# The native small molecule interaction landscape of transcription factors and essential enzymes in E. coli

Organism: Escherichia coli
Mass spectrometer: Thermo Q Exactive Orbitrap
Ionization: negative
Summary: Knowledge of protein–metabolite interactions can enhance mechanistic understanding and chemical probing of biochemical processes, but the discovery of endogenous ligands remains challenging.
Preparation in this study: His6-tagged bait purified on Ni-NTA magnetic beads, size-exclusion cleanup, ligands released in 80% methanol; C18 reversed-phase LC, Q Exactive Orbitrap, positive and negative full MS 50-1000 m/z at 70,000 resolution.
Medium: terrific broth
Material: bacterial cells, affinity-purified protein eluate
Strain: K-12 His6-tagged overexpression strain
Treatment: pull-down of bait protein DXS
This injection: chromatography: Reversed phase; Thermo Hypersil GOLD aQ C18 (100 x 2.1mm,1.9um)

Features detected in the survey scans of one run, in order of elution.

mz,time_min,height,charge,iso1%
257.066,9.26,1.2e5,-,-
746.462,9.26,1.2e5,-,-
401.181,9.26,1.2e5,-,-
274.137,9.26,1.1e5,-,-
268.155,9.26,1.1e5,-,-
534.303,9.26,1.0e5,-,-
201.040,9.26,1.0e5,-,-
244.118,9.26,1.0e5,-,-
361.186,9.26,9.4e4,-,-
275.150,9.28,1.2e5,-,-
467.318,9.28,1.2e5,-,-
130.050,9.28,1.2e5,-,-
503.226,9.28,1.2e5,-,-
179.070,9.28,1.1e5,-,-
158.081,9.28,1.1e5,-,-
325.165,9.28,1.0e5,-,-
513.257,9.28,1.0e5,-,-
153.018,9.28,1.0e5,-,-
507.263,9.28,1.0e5,-,-
387.293,9.28,9.9e4,-,-
199.133,9.30,1.1e5,-,-
174.076,9.32,1.2e5,-,-
139.006,9.35,1.1e5,-,-
675.326,9.35,9.3e4,-,-
220.082,9.35,8.9e4,-,-
172.097,9.37,1.1e5,-,-
152.985,9.37,1.1e5,-,-
373.150,9.37,9.9e4,-,-
413.217,9.37,9.5e4,-,-
246.106,9.39,9.8e4,-,-
283.082,9.47,1.2e5,-,-
281.103,9.47,1.2e5,-,-
194.081,9.47,1.2e5,-,-
241.217,9.47,1.1e5,-,-
247.118,9.47,1.1e5,-,-
139.937,9.47,1.1e5,-,-
742.538,9.47,9.6e4,-,-
339.290,9.47,9.4e4,-,-
467.231,9.51,9.0e4,-,-
268.155,9.53,1.2e5,-,-
